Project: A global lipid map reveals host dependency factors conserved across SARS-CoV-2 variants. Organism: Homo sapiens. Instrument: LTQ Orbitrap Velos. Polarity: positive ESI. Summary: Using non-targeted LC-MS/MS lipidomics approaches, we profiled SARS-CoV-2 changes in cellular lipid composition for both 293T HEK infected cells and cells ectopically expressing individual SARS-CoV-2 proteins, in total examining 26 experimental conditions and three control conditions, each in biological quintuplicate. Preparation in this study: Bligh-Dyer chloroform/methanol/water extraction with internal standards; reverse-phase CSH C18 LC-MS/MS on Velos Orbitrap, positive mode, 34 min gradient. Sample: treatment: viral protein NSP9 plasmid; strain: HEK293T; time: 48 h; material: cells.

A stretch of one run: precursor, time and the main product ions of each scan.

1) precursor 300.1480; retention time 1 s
99.0089 <3%> | 123.0540 <4%> | 163.0915 <10%> | 183.0220 <3%> | 188.1753 <9%> | 213.0445 <4%> | 227.9144 <4%> | 239.9977 <2%> | 241.0681 <4%> | 244.1795 <1%> | 266.1813 <7%> | 269.3102 <10%> | 282.2751 <59%> | 283.3083 <100%>

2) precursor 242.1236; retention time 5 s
81.0183 <4%> | 150.1449 <8%> | 163.2122 <23%> | 182.0839 <5%> | 186.0801 <7%> | 206.1524 <15%> | 207.1329 <24%> | 214.2007 <13%> | 224.2820 <99%> | 225.1860 <100%>

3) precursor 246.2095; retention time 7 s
138.1059 <12%> | 178.1030 <32%> | 186.1505 <4%> | 228.2225 <100%>

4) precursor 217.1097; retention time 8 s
85.0825 <12%> | 125.1680 <17%> | 129.0793 <20%> | 143.1090 <7%> | 147.0950 <5%> | 155.1320 <92%> | 158.0902 <15%> | 176.0953 <13%> | 199.1393 <100%>

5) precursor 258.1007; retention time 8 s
101.9854 <2%> | 113.9958 <2%> | 235.1621 <2%> | 258.0973 <100%>

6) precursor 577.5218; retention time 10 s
123.0223 <14%> | 135.1051 <22%> | 239.1742 <48%> | 247.2945 <35%> | 265.2300 <100%> | 273.6963 <15%> | 313.2521 <54%> | 398.9298 <14%> | 399.8952 <27%> | 489.1234 <20%> | 503.4007 <14%> | 533.3940 <9%> | 541.2928 <9%> | 559.4291 <18%>

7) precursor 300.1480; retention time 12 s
117.0782 <4%> | 202.1014 <12%> | 254.2869 <3%> | 256.2668 <20%> | 268.2604 <100%> | 282.1538 <87%> | 283.2615 <48%>

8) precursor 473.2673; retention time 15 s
135.1810 <15%> | 255.0911 <34%> | 267.1989 <30%> | 283.0615 <22%> | 321.1080 <17%> | 325.0969 <22%> | 405.1021 <17%> | 409.1756 <25%> | 413.1082 <100%> | 414.0583 <16%> | 414.7704 <72%> | 429.1297 <26%> | 455.2296 <64%> | 464.2578 <53%>

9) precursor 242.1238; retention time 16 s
115.1425 <1%> | 126.0473 <1%> | 131.9803 <1%> | 178.9313 <2%> | 201.8029 <1%> | 216.7872 <1%> | 224.1649 <3%> | 242.1219 <100%>

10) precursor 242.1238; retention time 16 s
113.0950 <12%> | 113.9994 <14%> | 142.0969 <9%> | 163.1572 <11%> | 200.9774 <31%> | 207.0464 <28%> | 224.1979 <100%> | 225.2183 <27%>

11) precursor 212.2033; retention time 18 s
99.1078 <13%> | 100.0224 <5%> | 114.0530 <13%> | 122.1164 <11%> | 136.0015 <11%> | 138.0984 <5%> | 140.1653 <7%> | 152.1020 <30%> | 153.1574 <8%> | 166.1649 <7%> | 179.0936 <13%> | 181.9658 <15%> | 194.2115 <61%> | 195.2187 <100%>

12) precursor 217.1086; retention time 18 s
111.0447 <16%> | 155.0710 <48%> | 173.0821 <27%> | 199.0970 <6%> | 217.1080 <100%>

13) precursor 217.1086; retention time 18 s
83.0814 <6%> | 111.0655 <17%> | 124.9526 <3%> | 143.0503 <12%> | 147.1736 <4%> | 155.0540 <91%> | 158.1040 <23%> | 173.1485 <100%>

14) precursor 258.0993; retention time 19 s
95.0706 <2%> | 137.1471 <3%> | 208.8705 <2%> | 240.8050 <2%> | 258.0975 <100%>

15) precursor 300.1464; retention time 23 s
83.8951 <2%> | 123.1562 <14%> | 173.1776 <2%> | 227.1958 <16%> | 240.2265 <11%> | 254.2709 <20%> | 268.3152 <48%> | 269.2260 <32%> | 273.3441 <5%> | 281.2533 <2%> | 282.2691 <48%> | 283.2279 <100%>

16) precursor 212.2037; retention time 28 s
112.0870 <13%> | 114.0852 <12%> | 118.1121 <23%> | 127.1196 <5%> | 153.1721 <85%> | 176.1627 <55%> | 179.1699 <60%> | 194.2366 <100%> | 195.1330 <10%>

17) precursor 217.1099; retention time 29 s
83.0570 <6%> | 111.1354 <34%> | 119.1151 <7%> | 129.0904 <14%> | 143.1272 <6%> | 155.0618 <99%> | 157.9710 <22%> | 172.1710 <3%> | 173.1085 <91%> | 199.0930 <100%> | 200.0975 <7%>

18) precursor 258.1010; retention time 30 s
93.8843 <2%> | 129.9747 <2%> | 192.7786 <2%> | 198.0533 <1%> | 258.0972 <100%>

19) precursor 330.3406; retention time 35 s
127.0331 <1%> | 133.1617 <1%> | 154.0382 <1%> | 186.0577 <1%> | 200.8920 <1%> | 201.0532 <1%> | 231.1065 <1%> | 268.8782 <1%> | 275.2041 <1%> | 308.7519 <1%> | 330.3382 <100%>

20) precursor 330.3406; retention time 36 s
76.9751 <11%> | 83.0279 <13%> | 119.0307 <46%> | 125.1130 <12%> | 136.9404 <23%> | 226.0636 <19%> | 237.2115 <14%> | 238.2964 <12%> | 252.1217 <62%> | 253.9919 <30%> | 255.9831 <100%> | 273.2889 <26%> | 274.0662 <35%> | 313.2814 <30%>

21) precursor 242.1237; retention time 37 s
94.9156 <1%> | 133.0854 <1%> | 224.1656 <1%> | 242.1219 <100%>

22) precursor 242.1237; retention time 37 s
71.0278 <2%> | 80.9860 <11%> | 84.0123 <1%> | 115.0609 <4%> | 164.0683 <7%> | 207.2264 <12%> | 224.1494 <100%> | 225.1961 <45%>

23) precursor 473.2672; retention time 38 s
219.2404 <25%> | 313.2406 <16%> | 351.2777 <20%> | 354.9523 <14%> | 357.1967 <22%> | 375.2787 <24%> | 379.1909 <15%> | 385.3926 <19%> | 386.8797 <28%> | 391.2777 <45%> | 413.2551 <20%> | 415.0224 <100%> | 441.2314 <16%> | 456.2642 <48%>

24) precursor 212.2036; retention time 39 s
58.0591 <5%> | 86.0741 <100%> | 137.1191 <14%> | 138.0724 <15%> | 153.0327 <7%>

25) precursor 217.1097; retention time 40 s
85.0944 <12%> | 101.0431 <2%> | 107.0701 <7%> | 123.0180 <2%> | 129.1301 <23%> | 135.1660 <12%> | 143.0716 <4%> | 147.1739 <11%> | 155.0604 <81%> | 157.1722 <9%> | 158.0448 <8%> | 173.1281 <97%> | 198.2512 <6%> | 199.1767 <100%>

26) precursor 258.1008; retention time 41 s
104.9700 <2%> | 121.0809 <2%> | 145.0881 <2%> | 145.9944 <2%> | 156.9517 <2%> | 167.2001 <2%> | 222.8798 <2%> | 243.9088 <2%> | 258.0973 <100%>

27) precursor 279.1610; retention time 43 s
123.0811 <28%> | 149.0231 <31%> | 160.9180 <27%> | 203.1462 <33%> | 220.9721 <100%>

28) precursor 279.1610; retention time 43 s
111.0397 <7%> | 113.0098 <9%> | 157.0555 <8%> | 175.2264 <6%> | 181.2325 <7%> | 189.1371 <10%> | 191.1536 <13%> | 196.9109 <7%> | 205.0885 <100%> | 220.9820 <17%> | 233.1744 <14%> | 236.2976 <11%> | 251.2874 <15%> | 261.2842 <18%>

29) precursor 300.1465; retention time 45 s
99.1266 <2%> | 116.0490 <1%> | 123.9366 <1%> | 125.1549 <12%> | 207.0812 <9%> | 214.9564 <15%> | 218.0342 <1%> | 226.2124 <1%> | 239.9951 <12%> | 242.2587 <8%> | 254.2929 <3%> | 268.2946 <39%> | 282.3253 <100%>

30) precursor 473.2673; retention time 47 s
197.0996 <28%> | 211.1310 <29%> | 239.2284 <30%> | 268.1364 <40%> | 293.1938 <32%> | 337.7821 <41%> | 353.1295 <24%> | 385.2884 <28%> | 388.9901 <44%> | 414.7338 <22%> | 417.4064 <40%> | 446.2449 <25%> | 455.2360 <100%> | 456.3724 <33%>
